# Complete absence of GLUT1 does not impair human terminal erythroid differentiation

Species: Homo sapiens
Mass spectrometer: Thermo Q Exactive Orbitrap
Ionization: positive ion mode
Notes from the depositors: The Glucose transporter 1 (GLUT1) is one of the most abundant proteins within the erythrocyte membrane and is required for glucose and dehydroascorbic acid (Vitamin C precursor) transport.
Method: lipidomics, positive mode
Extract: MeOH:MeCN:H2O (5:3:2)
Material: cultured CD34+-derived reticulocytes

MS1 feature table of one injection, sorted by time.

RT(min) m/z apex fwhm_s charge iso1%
0.58 278.1875 8.1e4 5 - -
0.58 363.9544 7.1e4 36 - -
0.58 335.2190 6.3e4 14 - -
0.58 222.0050 5.9e4 54 - -
0.58 295.2267 5.7e4 9 - -
0.58 288.9918 4.9e4 9 - -
0.58 179.0352 4.5e4 8 - -
0.58 241.0360 4.1e4 73 - -
0.58 331.0036 3.5e4 9 - -
0.58 351.0990 2.4e4 8 - -
0.60 223.0635 1.2e5 5 - -
0.60 175.1116 9.3e4 6 - -
0.60 277.2160 4.3e4 12 - -
0.60 291.1933 2.8e4 5 - -
0.62 136.0617 3.9e4 110 - -
0.62 380.2555 3.0e4 12 - -
0.62 429.0401 2.8e4 22 - -
0.62 135.0838 2.3e4 47 - -
0.65 288.9482 1.2e5 36 - -
0.65 455.0500 1.2e5 6 - -
0.65 517.0505 1.2e5 5 - -
0.65 383.1798 1.1e5 6 - -
0.65 424.1102 1.1e5 5 - -
0.65 219.1378 1.1e5 6 - -
0.65 424.1939 9.7e4 5 - -
0.65 457.0470 9.5e4 5 - -
0.65 418.1151 8.4e4 6 - -
0.65 136.1214 7.6e4 5 - -
0.65 383.2172 6.6e4 5 - -
0.65 413.0651 6.3e4 5 - -
0.65 563.0768 6.1e4 5 - -
0.65 523.0586 5.8e4 5 - -
0.65 418.2236 5.2e4 10 - -
0.65 465.0998 4.2e4 6 - -
0.65 509.0063 3.9e4 26 - -
0.65 564.9204 2.9e4 26 - -
0.67 465.1707 1.0e5 8 1 42
0.67 345.1406 1.0e5 8 - -
0.67 570.1712 9.4e4 8 - -
0.67 363.1508 9.2e4 6 - -
0.67 481.1470 8.9e4 6 - -
0.67 519.1136 8.9e4 6 - -
0.67 361.1149 7.7e4 8 - -
0.67 563.1507 4.5e4 8 - -
0.67 499.1209 4.2e4 5 - -
0.67 547.1737 3.8e4 6 - -
0.69 233.1898 7.4e4 12 - -
0.69 479.0948 5.2e4 8 - -
0.69 263.1458 3.0e4 48 - -
0.71 451.2208 1.2e5 8 - -
0.71 437.1931 6.4e4 8 - -
0.71 128.1071 3.8e4 138 - -
0.71 244.8703 2.6e4 14 - -
0.71 157.0833 1.9e4 28 - -
0.73 452.2186 1.1e5 11 1 42
0.73 260.9275 5.8e4 9 - -
0.73 128.9535 5.0e4 15 - -
0.73 246.9508 4.1e4 9 - -
0.73 211.1690 3.8e4 9 - -
0.73 145.1335 3.7e4 146 - -
0.73 464.9522 3.4e4 12 - -
0.73 408.9600 3.4e4 8 - -
0.73 232.1820 3.3e4 10 - -
0.73 246.9328 3.1e4 12 - -
0.73 382.9490 3.1e4 10 - -
0.73 254.9824 3.0e4 10 - -
0.73 308.9330 2.6e4 15 - -
0.73 225.0343 2.6e4 9 - -
0.73 299.0082 2.6e4 8 - -
0.73 299.1101 2.2e4 31 - -
0.73 297.9258 2.1e4 31 - -
0.73 442.9613 1.8e4 19 - -
0.75 236.2385 1.3e5 4 - -
0.75 359.3263 1.1e5 4 - -
0.75 510.2720 8.4e4 9 1 35
0.75 292.9593 8.2e4 12 - -
0.75 597.0098 8.1e4 8 - -
0.75 280.9541 7.3e4 52 - -
0.75 362.9569 7.0e4 37 - -
0.75 142.0349 6.9e4 74 - -
0.75 319.2261 6.4e4 5 - -
0.75 360.9580 6.3e4 15 - -
0.75 273.1093 5.3e4 8 - -
0.75 180.9783 5.2e4 52 - -
0.75 508.9891 5.0e4 10 - -
0.75 243.2178 4.7e4 27 - -
0.75 350.9177 4.6e4 9 - -
0.75 493.0139 4.0e4 9 - -
0.75 380.2787 4.0e4 9 - -
0.75 271.0022 3.9e4 9 - -
0.75 144.9273 3.9e4 21 - -
0.75 330.0081 3.9e4 14 - -
0.75 175.9852 3.7e4 77 - -
0.75 313.0240 3.5e4 12 - -
0.75 272.0172 3.3e4 13 - -
0.75 444.9601 3.3e4 18 - -
0.75 1176.2089 3.2e4 105 1 106
0.75 379.9281 3.2e4 10 - -
0.75 261.1097 3.1e4 38 - -
0.75 499.2454 2.9e4 30 - -
